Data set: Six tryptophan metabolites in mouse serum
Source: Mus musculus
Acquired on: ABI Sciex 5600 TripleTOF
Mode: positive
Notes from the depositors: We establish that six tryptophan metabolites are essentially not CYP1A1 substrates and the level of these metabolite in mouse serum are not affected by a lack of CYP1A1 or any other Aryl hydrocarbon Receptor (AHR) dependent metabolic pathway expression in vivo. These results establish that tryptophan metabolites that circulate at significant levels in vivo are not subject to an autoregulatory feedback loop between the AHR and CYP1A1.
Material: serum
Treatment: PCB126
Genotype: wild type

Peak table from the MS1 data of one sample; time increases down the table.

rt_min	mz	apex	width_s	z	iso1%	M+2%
4.28	820.8617	2.3e2	26	-	-	-
4.28	575.3392	1.3e2	40	-	-	-
4.28	167.9164	7.7e1	19	-	-	-
4.32	123.0801	1.7e3	12	-	-	-
4.32	316.2119	1.2e3	7	-	-	-
4.32	258.0189	1.2e3	7	-	-	-
4.32	187.0968	1.1e3	12	-	-	-
4.32	245.0990	4.5e2	10	-	-	-
4.32	243.0544	4.0e2	14	-	-	-
4.32	249.0712	3.9e2	14	-	-	-
4.32	445.1175	3.5e2	14	-	-	-
4.32	541.3943	2.8e2	52	-	-	-
4.32	563.3750	2.7e2	19	-	-	-
4.32	503.3160	2.6e2	48	-	-	-
4.32	553.3577	2.1e2	21	-	-	-
4.32	432.2640	1.6e2	40	-	-	-
4.32	249.1822	1.5e2	33	-	-	-
4.32	131.9680	1.4e2	69	-	-	-
4.32	302.1646	1.4e2	19	-	-	-
4.32	77.9981	1.0e2	97	-	-	-
4.36	511.3470	4.0e2	29	1	52	-
4.36	820.8735	2.7e2	26	2	101	-
4.36	415.2295	2.6e2	38	-	-	-
4.36	396.2616	2.3e2	19	-	-	-
4.36	591.3707	1.8e2	38	-	-	-
4.36	442.3369	1.7e2	43	-	-	-
4.36	171.9926	1.7e2	55	-	-	-
4.36	279.1799	1.5e2	14	-	-	-
4.36	177.9490	1.5e2	50	-	-	-
4.36	53.8442	1.3e2	105	-	-	-
4.36	373.1845	1.2e2	14	-	-	-
4.36	161.9707	1.2e2	29	-	-	-
4.36	151.0366	1.1e2	43	-	-	-
4.36	253.1798	9.3e1	40	-	-	-
4.40	155.0702	1.6e3	12	-	-	-
4.40	137.0595	1.5e3	14	-	-	-
4.40	351.2388	3.9e2	36	-	-	-
4.40	392.2875	2.7e2	64	-	-	-
4.40	382.2829	2.4e2	19	-	-	-
4.40	468.3255	1.9e2	31	-	-	-
